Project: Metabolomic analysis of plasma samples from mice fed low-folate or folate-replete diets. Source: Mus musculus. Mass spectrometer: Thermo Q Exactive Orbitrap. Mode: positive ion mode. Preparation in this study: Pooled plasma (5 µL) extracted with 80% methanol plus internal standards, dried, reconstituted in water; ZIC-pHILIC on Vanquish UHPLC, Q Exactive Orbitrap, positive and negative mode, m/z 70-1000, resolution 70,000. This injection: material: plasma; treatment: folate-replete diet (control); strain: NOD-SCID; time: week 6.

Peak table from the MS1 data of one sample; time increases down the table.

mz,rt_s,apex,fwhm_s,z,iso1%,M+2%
135.096,430,2.2e5,28,-,-,-
87.511,430,1.8e5,41,-,-,-
109.076,430,1.6e5,17,-,-,-
196.064,430,1.4e5,13,-,-,-
135.061,430,1.2e5,12,-,-,-
701.557,430,1.1e5,11,-,-,-
118.072,430,1.1e5,9,-,-,-
524.216,430,1.1e5,11,-,-,-
219.174,430,1.0e5,21,-,-,-
240.109,431,1.1e6,15,-,-,-
283.126,431,4.4e5,19,-,-,-
72.097,431,1.7e5,13,-,-,-
773.586,431,1.6e5,24,1,59,-
396.168,431,1.5e5,37,-,-,-
373.138,431,1.1e5,15,-,-,-
362.138,431,1.1e5,33,-,-,-
352.171,431,9.7e4,9,-,-,-
96.760,431,7.6e4,17,-,-,-
212.105,432,4.5e5,6,-,-,-
123.097,432,4.3e5,14,-,-,-
159.113,432,4.0e5,15,-,-,-
500.297,432,3.7e5,17,1,36,-
618.181,432,3.0e5,37,-,-,-
781.404,432,2.4e5,7,2,63,-
84.508,432,2.4e5,24,-,-,-
72.083,432,2.4e5,7,-,-,-
867.108,432,2.2e5,11,-,-,-
80.049,432,2.1e5,32,-,-,-
73.078,432,1.8e5,9,-,-,-
800.615,432,1.7e5,19,-,-,-
981.194,432,1.6e5,12,-,-,-
984.975,432,1.6e5,22,-,-,-
996.982,432,1.3e5,8,-,-,-
739.268,432,1.2e5,9,-,-,-
87.175,432,1.1e5,13,-,-,-
273.041,432,1.0e5,7,-,-,-
439.211,432,9.3e4,17,-,-,-
96.744,432,9.2e4,31,-,-,-
733.254,433,1.0e6,18,1,44,21
870.273,433,7.7e5,6,-,-,-
834.816,433,6.8e5,21,-,-,-
927.685,433,6.3e5,8,-,-,-
769.658,433,5.5e5,46,-,-,-
162.050,433,5.2e5,18,-,-,-
835.117,433,3.6e5,26,-,-,-
171.090,433,2.8e5,12,-,-,-
356.218,433,2.1e5,15,-,-,-
374.213,433,2.0e5,12,-,-,-
189.149,433,1.5e5,74,-,-,-
422.184,433,1.5e5,17,-,-,-
90.066,433,1.4e5,15,-,-,-
207.019,433,1.3e5,9,-,-,-
192.075,433,1.2e5,12,-,-,-
136.062,433,1.0e5,11,-,-,-
89.618,433,8.5e4,24,-,-,-
129.105,433,8.1e4,17,-,-,-
118.120,435,4.8e5,15,-,-,-
96.081,435,3.8e5,13,-,-,-
769.909,435,2.9e5,18,-,-,-
118.092,435,2.8e5,11,-,-,-
221.035,435,2.3e5,11,-,-,-
997.147,435,1.5e5,12,-,-,-
244.118,435,1.2e5,17,-,-,-
927.462,436,9.1e5,22,-,-,-
855.269,436,2.4e5,32,-,-,-
867.443,436,2.1e5,13,-,-,-
249.127,436,1.6e5,11,-,-,-
870.417,437,1.0e6,39,1,43,-
227.139,437,4.6e5,14,-,-,-
878.772,437,2.3e5,26,-,-,-
964.469,437,1.7e5,22,-,-,-
84.620,437,1.0e5,12,-,-,-
910.431,438,4.4e5,33,2,169,-
855.127,438,3.7e5,27,-,-,-
219.195,438,8.8e4,7,-,-,-
304.175,439,4.8e5,17,-,-,-
985.308,439,3.9e5,25,-,-,-
322.054,439,3.0e5,17,-,-,-
926.906,439,2.6e5,20,-,-,-
144.102,439,2.0e5,35,-,-,-
175.071,439,1.8e5,11,-,-,-
893.147,439,1.7e5,11,-,-,-
657.203,439,1.4e5,48,-,-,-
740.998,439,1.3e5,8,-,-,-
97.014,439,1.3e5,14,-,-,-
873.706,440,1.0e6,28,-,-,-
187.108,440,3.2e5,24,-,-,-
985.642,440,2.6e5,21,-,-,-
874.136,440,1.8e5,7,-,-,-
304.102,440,1.8e5,11,-,-,-
878.664,440,1.8e5,11,-,-,-
247.129,440,1.3e5,12,-,-,-
186.113,440,1.1e5,7,-,-,-
222.097,440,1.0e5,21,-,-,-
306.080,442,9.2e5,14,1,16,-
910.682,442,8.8e5,32,2,65,-
927.017,442,6.7e5,15,3,159,-
834.515,442,6.4e5,8,-,-,-
855.413,442,3.7e5,18,-,-,-
764.621,442,3.3e5,15,-,-,-
127.050,442,3.1e5,12,-,-,-
876.552,442,2.9e5,9,3,114,-
155.010,442,2.8e5,13,-,-,-
852.911,442,2.8e5,22,-,-,-
135.096,442,2.5e5,11,-,-,-
892.861,442,2.2e5,17,-,-,-
158.045,442,1.8e5,13,-,-,-
964.637,442,1.6e5,18,-,-,-
153.132,442,1.1e5,12,-,-,-
764.244,443,7.3e5,28,-,-,-
834.917,443,6.2e5,26,-,-,-
873.849,443,6.0e5,9,-,-,-
844.691,443,2.2e5,8,-,-,-
853.247,443,1.3e5,8,-,-,-
728.747,443,9.8e4,12,-,-,-
927.239,444,9.6e5,31,-,-,-
763.993,444,8.4e5,22,-,-,-
116.063,444,3.9e5,4,-,-,-
120.102,444,2.0e5,9,-,-,-
985.979,444,1.9e5,13,-,-,-
384.221,444,1.1e5,9,-,-,-
125.107,444,9.7e4,11,-,-,-
97.046,444,9.2e4,12,-,-,-
927.574,445,7.4e5,24,-,-,-
985.475,445,3.8e5,26,-,-,-
197.129,445,3.2e5,25,-,-,-
118.094,445,1.8e5,30,-,-,-
290.269,445,1.8e5,33,-,-,-
116.095,445,1.8e5,9,-,-,-
116.037,446,1.0e6,7,-,-,-
927.795,446,4.8e5,17,-,-,-
122.079,446,3.2e5,9,-,-,-
876.661,446,3.1e5,15,3,87,-
116.083,446,3.0e5,12,-,-,-
826.689,446,2.9e5,7,-,-,-
116.058,446,2.5e5,7,-,-,-
764.871,446,2.1e5,8,-,-,-
872.126,446,2.1e5,7,-,-,-
748.111,446,1.8e5,22,-,-,-
135.060,446,1.6e5,24,-,-,-
896.430,446,1.3e5,14,-,-,-
834.416,448,8.4e5,5,-,-,-
835.017,448,7.0e5,5,-,-,-
854.698,448,5.6e5,30,-,-,-
157.097,448,3.9e5,17,-,-,-
911.434,448,3.9e5,24,-,-,-
876.772,448,3.4e5,11,3,79,-
328.162,448,2.3e5,14,-,-,-
177.087,448,2.3e5,13,-,-,-
737.253,448,2.3e5,12,-,-,-
194.048,448,2.2e5,14,-,-,-
893.002,448,1.8e5,14,-,-,-
420.331,448,1.2e5,15,-,-,-
219.019,449,7.2e5,13,-,-,-
764.369,449,7.2e5,22,-,-,-
872.706,449,7.1e5,21,-,-,-
764.494,449,7.0e5,15,-,-,-
121.087,449,4.6e5,13,-,-,-
221.017,449,3.8e5,12,-,-,-
498.281,449,3.7e5,9,-,-,-
231.134,449,3.0e5,8,-,-,-
738.256,449,2.0e5,8,-,-,-
826.832,449,1.8e5,18,-,-,-
368.166,449,1.8e5,6,-,-,-
225.033,449,1.8e5,13,-,-,-
986.242,449,1.4e5,7,-,-,-
97.030,449,1.4e5,18,-,-,-
166.144,449,1.3e5,9,-,-,-
205.003,449,1.3e5,7,-,-,-
160.035,450,9.6e5,12,-,-,-
927.128,450,8.8e5,35,-,-,-
217.118,450,5.6e5,25,-,-,-
896.285,450,2.2e5,24,-,-,-
371.122,450,2.0e5,11,-,-,-
166.048,450,1.9e5,11,-,-,-
416.028,450,1.5e5,6,-,-,-
96.998,450,1.2e5,15,-,-,-
116.076,451,1.0e6,12,-,-,-
138.053,451,5.5e5,11,-,-,-
122.089,451,5.4e5,11,-,-,-
116.084,451,3.4e5,7,-,-,-
969.364,451,2.5e5,9,-,-,-
74.072,451,1.7e5,12,-,-,-
113.071,451,1.2e5,5,-,-,-
327.158,452,1.1e6,18,-,-,-
927.574,452,7.8e5,9,-,-,-
763.868,452,6.6e5,7,-,-,-
241.154,452,3.7e5,21,-,-,-
333.172,452,2.7e5,18,-,-,-
163.133,452,2.2e5,12,-,-,-
122.119,452,2.1e5,15,-,-,-
585.794,452,1.6e5,11,-,-,-
964.636,452,1.5e5,6,-,-,-
219.196,452,1.2e5,7,-,-,-
160.097,454,7.1e5,14,-,-,-
970.031,454,5.2e5,26,-,-,-
404.148,454,1.3e5,6,-,-,-
834.716,455,7.7e5,5,-,-,-
116.037,455,7.6e5,7,-,-,-
116.103,455,6.7e5,8,-,-,-
967.026,455,3.7e5,9,-,-,-
928.018,455,2.1e5,9,-,-,-
984.975,455,1.9e5,13,-,-,-
735.571,455,1.7e5,17,-,-,-
84.081,455,1.7e5,9,-,-,-
764.119,456,9.7e5,20,-,-,-
854.983,456,4.3e5,6,-,-,-
211.105,456,3.9e5,11,-,-,-
142.086,456,2.1e5,14,-,-,-
84.508,456,1.7e5,6,-,-,-
217.155,457,6.0e5,14,-,-,-
213.123,457,3.6e5,31,-,-,-
135.107,457,2.5e5,17,-,-,-
878.664,457,2.5e5,8,-,-,-
122.081,458,6.4e5,9,-,-,-
84.285,458,3.7e5,46,-,-,-
453.234,458,3.6e5,11,-,-,-
126.091,458,2.9e5,12,-,-,-
175.058,458,2.7e5,12,-,-,-
141.066,458,2.4e5,19,-,-,-
874.132,458,2.4e5,12,-,-,-
113.035,458,2.3e5,9,-,-,-
212.106,459,5.1e5,15,-,-,-
878.437,459,3.1e5,7,-,-,-
968.027,459,2.3e5,11,-,-,-
964.805,459,1.5e5,7,-,-,-
311.121,461,1.6e5,8,-,-,-
74.096,461,1.4e5,13,-,-,-
876.551,461,1.0e5,7,-,-,-
107.607,461,1.0e5,11,-,-,-
219.134,462,9.0e5,13,-,-,-
226.045,462,8.5e5,18,-,-,-
118.065,462,8.2e5,13,-,-,-
968.137,462,6.4e5,5,-,-,-
121.065,462,4.4e5,15,-,-,-
91.054,462,4.1e5,15,-,-,-
212.103,462,4.1e5,11,-,-,-
289.139,462,4.0e5,17,-,-,-
137.060,462,3.2e5,13,-,-,-
212.178,462,2.2e5,14,-,-,-
324.845,462,1.9e5,19,-,-,-
834.314,462,1.6e5,11,-,-,-
155.071,462,1.5e5,7,-,-,-
150.058,462,1.2e5,8,-,-,-
970.809,463,8.9e5,20,-,-,-
970.143,463,7.5e5,30,-,-,-
236.073,463,5.4e5,57,-,-,-
797.249,463,5.2e5,15,1,69,-
873.930,463,4.9e5,5,-,-,-
871.724,463,4.3e5,9,2,70,-
872.027,463,4.2e5,11,-,-,-
966.805,463,4.0e5,11,-,-,-
966.914,463,3.1e5,8,-,-,-
95.049,463,2.7e5,13,-,-,-
212.015,463,2.2e5,18,-,-,-
183.078,463,1.9e5,15,-,-,-
826.832,463,1.9e5,8,-,-,-
129.064,463,1.8e5,8,-,-,-
84.396,463,1.7e5,17,-,-,-
107.049,463,1.6e5,7,-,-,-
970.919,464,6.7e5,26,-,-,-
173.081,464,6.3e5,13,-,-,-
144.096,464,6.3e5,14,-,-,-
871.625,464,4.6e5,25,2,60,-
871.825,464,4.5e5,28,-,-,-
204.063,464,4.0e5,12,-,-,-
129.092,464,3.0e5,12,-,-,-
877.768,464,1.9e5,8,-,-,-
524.371,464,1.7e5,14,-,-,-
140.118,464,1.2e5,18,-,-,-
929.299,465,2.7e5,9,-,-,-
182.088,465,2.6e5,11,-,-,-
223.108,465,2.1e5,11,-,-,-
84.508,465,1.9e5,15,-,-,-
251.054,465,1.6e5,12,-,-,-
743.441,466,3.2e5,8,-,-,-
875.432,466,2.2e5,11,-,-,-
763.743,466,1.9e5,13,-,-,-
247.129,466,1.3e5,12,-,-,-
874.749,468,3.5e5,7,-,-,-
971.141,468,3.4e5,17,-,-,-
972.364,468,2.1e5,8,-,-,-
157.083,468,1.5e5,20,-,-,-
743.641,469,8.6e5,26,-,-,-
873.327,469,6.2e5,17,-,-,-
929.426,469,2.1e5,7,-,-,-
405.199,469,1.6e5,6,-,-,-
969.139,470,1.1e6,5,-,-,-
782.673,470,6.8e5,31,-,-,-
676.037,470,5.4e5,13,-,-,-
873.229,470,4.3e5,14,-,-,-
212.013,470,2.6e5,49,-,-,-
971.029,471,6.7e5,13,-,-,-
871.926,471,4.4e5,20,-,-,-
826.378,471,3.6e5,4,-,-,-
971.250,471,3.1e5,18,-,-,-
875.826,472,1.9e5,13,-,-,-
873.927,474,4.1e5,26,-,-,-
123.040,474,2.5e5,56,-,-,-
873.526,475,1.1e6,14,-,-,-
708.229,475,1.1e6,6,-,-,-
162.168,475,1.0e6,6,-,-,-
162.059,475,9.2e5,11,-,-,-
675.991,475,8.9e5,25,-,-,-
825.988,475,6.4e5,9,-,-,-
161.092,475,5.8e5,12,-,-,-
291.118,475,3.7e5,13,-,-,-
782.622,475,3.2e5,5,-,-,-
875.630,475,3.2e5,14,-,-,-
133.061,475,2.5e5,13,-,-,-
144.066,476,3.6e5,11,-,-,-
423.183,476,2.9e5,52,-,-,-
102.091,476,2.9e5,9,-,-,-
743.741,477,1.1e6,12,-,-,-
743.841,477,7.0e5,37,-,-,-
826.267,477,6.8e5,25,-,-,-
735.395,477,5.8e5,27,3,100,-
782.938,477,4.7e5,11,-,-,-
445.164,477,4.2e5,51,-,-,-
875.329,477,4.2e5,8,-,-,-
706.893,477,3.9e5,18,-,-,-
874.029,477,3.7e5,6,-,-,-
971.140,477,3.5e5,20,-,-,-
115.050,477,2.3e5,14,-,-,-
826.212,478,6.7e5,11,-,-,-
826.433,478,4.1e5,15,-,-,-
871.525,478,3.1e5,25,-,-,-
676.129,480,1.0e6,11,-,-,-
743.540,480,9.3e5,10,-,-,-
218.113,480,6.4e5,12,-,-,-
646.862,480,5.9e5,10,-,-,-
674.807,480,4.7e5,11,-,-,-
215.139,480,4.3e5,14,-,-,-
128.954,480,3.2e5,27,-,-,-
365.206,480,3.1e5,26,-,-,-
144.102,480,3.0e5,14,-,-,-
782.991,481,5.8e5,17,-,-,-
991.254,481,4.0e5,20,-,-,-
675.899,481,3.8e5,11,-,-,-
362.138,481,3.5e5,27,-,-,-
707.416,481,3.4e5,7,-,-,-
134.081,481,3.1e5,30,-,-,-
971.363,481,3.0e5,7,-,-,-
156.077,481,2.9e5,21,-,-,-
874.930,482,9.8e5,10,-,-,-
782.725,482,8.9e5,7,-,-,-
825.933,482,6.1e5,6,-,-,-
743.491,482,5.8e5,39,-,-,-
708.136,482,4.5e5,7,-,-,-
875.431,482,3.4e5,19,-,-,-
872.128,482,3.3e5,7,-,-,-
832.583,482,2.9e5,31,-,-,-
872.224,482,2.5e5,10,-,-,-
240.096,482,2.5e5,12,-,-,-
266.111,483,8.7e5,17,-,-,-
781.410,483,4.3e5,10,-,-,-
875.129,483,3.4e5,20,-,-,-
929.364,483,3.3e5,15,-,-,-
100.076,483,1.8e5,8,-,-,-
929.300,484,8.0e5,8,-,-,-
743.792,484,6.8e5,31,-,-,-
675.946,484,6.2e5,10,2,66,-
875.230,484,4.2e5,30,-,-,-
870.988,484,4.0e5,14,-,-,-
929.487,484,3.6e5,11,-,-,-
929.424,484,2.8e5,8,-,-,-
301.083,484,2.1e5,7,-,-,-
135.107,484,2.0e5,22,-,-,-
277.089,484,1.9e5,8,-,-,-
873.628,485,1.1e6,21,1,35,33
826.099,485,5.9e5,26,-,-,-
873.228,485,3.3e5,22,-,-,-
674.082,485,3.0e5,13,-,-,-
139.050,485,2.2e5,13,-,-,-
870.417,485,2.1e5,7,-,-,-
871.729,485,2.1e5,6,-,-,-
872.704,485,1.9e5,18,-,-,-
315.082,487,4.5e5,13,-,-,-
826.322,487,4.4e5,27,-,-,-
212.105,487,4.3e5,19,-,-,-
781.251,487,4.2e5,10,-,-,-
303.118,487,3.5e5,8,-,-,-
927.463,487,3.4e5,7,-,-,-
874.574,487,3.0e5,18,-,-,-
970.030,487,2.4e5,8,-,-,-
150.027,487,1.9e5,7,-,-,-
676.219,488,1.1e6,15,-,-,-
676.309,488,8.4e5,21,-,-,-
708.183,488,7.6e5,20,3,99,-
674.899,488,5.0e5,12,-,-,-
646.777,488,4.7e5,7,-,-,-
262.128,488,2.9e5,14,-,-,-
198.124,488,2.6e5,11,-,-,-
674.629,488,2.1e5,8,-,-,-
212.087,489,5.5e5,45,-,-,-
385.128,489,2.7e5,12,-,-,-
676.399,489,2.6e5,10,-,-,-
874.450,489,2.4e5,18,-,-,-
329.005,489,1.9e5,40,-,-,-
165.088,489,1.5e5,8,-,-,-
